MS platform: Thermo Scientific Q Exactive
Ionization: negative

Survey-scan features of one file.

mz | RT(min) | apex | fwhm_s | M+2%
223.128 | 17.11 | 2.9e5 | 3 | -
264.953 | 17.11 | 2.9e5 | 8 | -
490.915 | 17.11 | 2.5e5 | 8 | -
240.992 | 17.11 | 2.5e5 | 10 | -
99.038 | 17.11 | 2.3e5 | 7 | -
194.906 | 17.11 | 1.9e5 | 3 | -
510.943 | 17.11 | 1.9e5 | 9 | -
462.938 | 17.11 | 1.8e5 | 10 | -
181.088 | 17.11 | 1.8e5 | 3 | -
320.914 | 17.11 | 1.5e5 | 8 | -
400.867 | 17.11 | 1.3e5 | 8 | -
452.902 | 17.11 | 1.3e5 | 5 | -
534.905 | 17.11 | 1.1e5 | 6 | -
540.969 | 17.11 | 1.0e5 | 5 | -
288.978 | 17.11 | 9.9e4 | 8 | -
544.940 | 17.11 | 9.5e4 | 10 | -
174.955 | 17.11 | 8.2e4 | 5 | -
157.006 | 17.11 | 8.0e4 | 41 | -
99.047 | 17.11 | 7.3e4 | 234 | -
452.920 | 17.11 | 6.0e4 | 3 | -
386.949 | 17.11 | 5.5e4 | 8 | -
131.082 | 17.12 | 2.8e5 | 15 | -
240.947 | 17.12 | 2.1e5 | 14 | -
388.922 | 17.12 | 1.2e5 | 8 | -
247.976 | 17.12 | 5.8e4 | 4 | -
180.041 | 17.12 | 5.7e4 | 48 | -
101.981 | 17.12 | 3.7e5 | 5 | -
98.975 | 17.12 | 2.8e5 | 7 | -
346.956 | 17.12 | 2.1e5 | 8 | -
246.857 | 17.12 | 1.4e5 | 5 | -
279.990 | 17.12 | 1.4e5 | 9 | -
306.919 | 17.12 | 1.3e5 | 7 | -
101.011 | 17.12 | 1.2e5 | 11 | -
272.922 | 17.12 | 1.0e5 | 6 | -
542.892 | 17.12 | 8.6e4 | 6 | -
486.899 | 17.12 | 5.6e4 | 5 | -
376.907 | 17.13 | 4.1e5 | 10 | -
524.938 | 17.13 | 2.9e5 | 15 | -
436.928 | 17.13 | 1.9e5 | 10 | -
638.890 | 17.13 | 1.9e5 | 6 | -
518.931 | 17.13 | 1.6e5 | 13 | -
556.887 | 17.13 | 1.4e5 | 9 | -
402.917 | 17.13 | 1.4e5 | 7 | -
354.925 | 17.13 | 1.4e5 | 10 | -
428.940 | 17.13 | 1.3e5 | 7 | -
416.899 | 17.13 | 1.3e5 | 10 | -
482.870 | 17.13 | 1.1e5 | 8 | -
444.991 | 17.13 | 9.5e4 | 10 | -
616.908 | 17.13 | 8.9e4 | 5 | -
458.910 | 17.14 | 3.0e5 | 8 | -
362.988 | 17.14 | 2.0e5 | 8 | -
98.975 | 17.14 | 1.9e5 | 8 | -
500.977 | 17.14 | 1.5e5 | 11 | -
385.954 | 17.14 | 1.0e5 | 4 | -
128.045 | 17.14 | 1.0e5 | 289 | -
712.905 | 17.14 | 8.8e4 | 6 | -
646.934 | 17.14 | 8.1e4 | 3 | -
140.991 | 17.14 | 7.8e4 | 10 | -
262.929 | 17.14 | 7.5e4 | 6 | -
171.027 | 17.14 | 6.6e4 | 8 | -
232.979 | 17.15 | 2.2e5 | 7 | -
232.925 | 17.15 | 1.4e5 | 6 | -
630.903 | 17.15 | 1.4e5 | 6 | -
173.957 | 17.15 | 1.3e5 | 5 | -
498.902 | 17.15 | 1.1e5 | 8 | -
235.953 | 17.15 | 1.1e5 | 4 | -
178.984 | 17.15 | 8.0e4 | 3 | -
540.912 | 17.16 | 3.8e5 | 11 | -
654.921 | 17.16 | 2.4e5 | 8 | -
592.947 | 17.16 | 2.4e5 | 9 | -
180.932 | 17.16 | 2.3e5 | 8 | -
262.878 | 17.16 | 1.2e5 | 4 | -
246.859 | 17.16 | 1.2e5 | 7 | -
82.003 | 17.16 | 1.1e5 | 6 | -
136.991 | 17.16 | 1.1e5 | 93 | -
344.814 | 17.16 | 1.0e5 | 4 | -
206.975 | 17.16 | 9.2e4 | 9 | -
304.940 | 17.17 | 3.4e5 | 22 | -
361.993 | 17.17 | 2.8e5 | 11 | -
674.950 | 17.17 | 2.3e5 | 12 | -
304.855 | 17.17 | 2.3e5 | 5 | -
330.964 | 17.17 | 2.3e5 | 13 | -
166.994 | 17.17 | 2.2e5 | 15 | -
646.877 | 17.17 | 1.9e5 | 4 | -
329.175 | 17.17 | 1.3e5 | 12 | -
564.874 | 17.17 | 1.3e5 | 8 | -
386.786 | 17.17 | 1.1e5 | 4 | -
141.194 | 17.17 | 1.1e5 | 6 | -
510.962 | 17.17 | 1.0e5 | 7 | -
99.038 | 17.18 | 3.3e5 | 12 | -
156.005 | 17.18 | 1.6e5 | 3 | -
353.949 | 17.18 | 1.5e5 | 10 | -
496.949 | 17.18 | 1.1e5 | 6 | -
446.929 | 17.18 | 1.0e5 | 3 | -
838.957 | 17.18 | 1.0e5 | 7 | -
650.988 | 17.18 | 9.3e4 | 10 | -
322.995 | 17.19 | 2.5e5 | 18 | -
287.977 | 17.19 | 2.5e5 | 12 | -
247.105 | 17.19 | 1.7e5 | 8 | -
818.927 | 17.19 | 1.2e5 | 4 | -
